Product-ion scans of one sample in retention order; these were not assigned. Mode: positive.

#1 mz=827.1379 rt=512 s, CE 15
strong (>30%): 187.8325 242.1144 335.1375 410.8045 579.2913 653.7552 677.6863 715.3975 756.1166 764.5818 769.3884 772.0599 775.3328 778.5861 802.3568 804.3894 810.2262 815.3907 816.7041 818.4166 821.5383 823.0281 824.1063 824.3652 825.4030 827.1359

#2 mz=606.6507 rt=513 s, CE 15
strong (>30%): 102.0562 110.0716 120.0809 129.1017 129.1061 130.0485 136.0791 141.1005 197.0940 339.3425 345.1444 375.2164 399.8418 453.2505 466.3947 478.4332 481.2777 507.2878 548.6417 555.9066 565.2714 574.2585 578.9580 583.7574 587.6490 587.7684 596.5516 596.8152

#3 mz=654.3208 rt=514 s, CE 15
strong (>30%): 110.0725 129.1029 144.0694 157.0979 169.0973 227.1122 429.7581 444.2425 475.1448 531.2551 540.2175 556.2238 556.2546 589.2874 602.2817 612.2891 627.3142 628.3101 629.9740 631.2538 640.3050 640.3239 643.6526 649.0797 650.6296 651.3099
medium (5-30%): 320.1348 646.2774

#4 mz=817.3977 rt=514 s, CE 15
strong (>30%): 756.7161
medium (5-30%): 169.0948 185.0910 256.1290 340.1848 626.8120 627.4930 627.9976 657.2848 716.6635 720.1783 736.3742 756.3568 756.3769 757.0371 757.3871 780.3816 780.7371 783.3847 788.0350 797.2567 797.6180 803.3834 803.6817 805.4082 813.5538 813.8035 817.3989

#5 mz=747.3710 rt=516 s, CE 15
strong (>30%): 102.0563 110.0699 126.9798 129.1008 141.1009 235.1430 243.0943 244.1310 341.1787 569.6173 629.6343 664.4004 665.3641 666.3155 677.0889 677.8867 690.5297 710.0268 716.3519 719.1638 733.9959 734.8169 738.5106 739.3007 741.7012 742.8326 747.3674 747.3805

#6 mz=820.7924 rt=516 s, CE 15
strong (>30%): 110.0725 115.0868 129.1032 141.1022 185.0913 256.1276 304.6687 398.2042 427.1907 515.1152 718.2266 723.0316 724.2965 741.4016 750.3508 762.0980 766.5173 768.8206 773.4268 782.5897 786.7249 791.3572 798.7738 808.7805 811.8228 815.4109 816.9064 818.8760

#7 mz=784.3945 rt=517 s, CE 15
strong (>30%): 136.0626 226.1161 348.0728 439.1005 767.3473 769.3152 778.0504 780.0612 782.4064 784.3930
medium (5-30%): 121.0829 129.1022 155.0821 211.1454 283.1472 343.1971 382.9123 396.0923 672.6909 702.6814 747.4251 750.9429 761.3671 763.1834 763.5037 763.8261 774.4998 776.8516

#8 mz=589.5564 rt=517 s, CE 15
strong (>30%): 110.0716 115.0873 116.0727 120.0804 120.0835 130.0499 169.0948 170.9889 175.1660 185.0380 191.0827 235.1301 338.6824 358.3205 425.4667 426.2024 463.2118 477.2861 495.8080 543.4993 553.0596 564.3082 566.3542 569.8153 570.0815 582.6554 587.7897 587.8018

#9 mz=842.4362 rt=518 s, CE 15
strong (>30%): 120.0812 129.1046 414.1917 661.7461 724.8411 751.3824 753.3455 756.5169 768.6596 778.7122 789.1393 790.3794 791.8887 792.9462 794.2968 805.7474 807.6220 817.1658 823.2054 823.7159 832.2260 836.4409 837.3317 842.4275

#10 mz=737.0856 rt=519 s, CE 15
strong (>30%): 129.1027 632.6542 709.3797 737.0780
medium (5-30%): 110.0723 141.1024 195.1154 226.1155 479.7065 561.3081 589.8001 602.4360 624.0807 640.2153 642.5299 644.4192 661.2875 662.8056 689.8301 694.9033 695.5121 704.1486 709.0544 711.8538 714.3443 728.0919 730.7379 733.3649

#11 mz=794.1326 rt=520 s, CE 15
strong (>30%): 120.0795 129.1013 185.0915 195.1140 227.0677 501.7531 658.7585 666.3352 699.1989 704.8704 730.4028 734.5753 734.6595 739.3591 745.1862 756.1575 760.8703 763.3593 765.9321 769.0734 775.0213 775.8975 778.5042 781.3278 786.3735 788.8140 790.7942 794.1445

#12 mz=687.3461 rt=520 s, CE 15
strong (>30%): 687.3464
medium (5-30%): 175.1205 255.1457 272.1716 385.2552
weak (<5%): 102.0562 104.0533 110.0713 112.0880 115.0858 127.0887 129.1015 136.0756 140.0780 140.0829 146.0636 158.0934 174.0588 183.0786 195.1124 197.1265 256.1434 303.1024 385.2454 602.2930 638.6603 642.2828 643.3276

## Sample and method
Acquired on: Waters SYNAPT G2-S
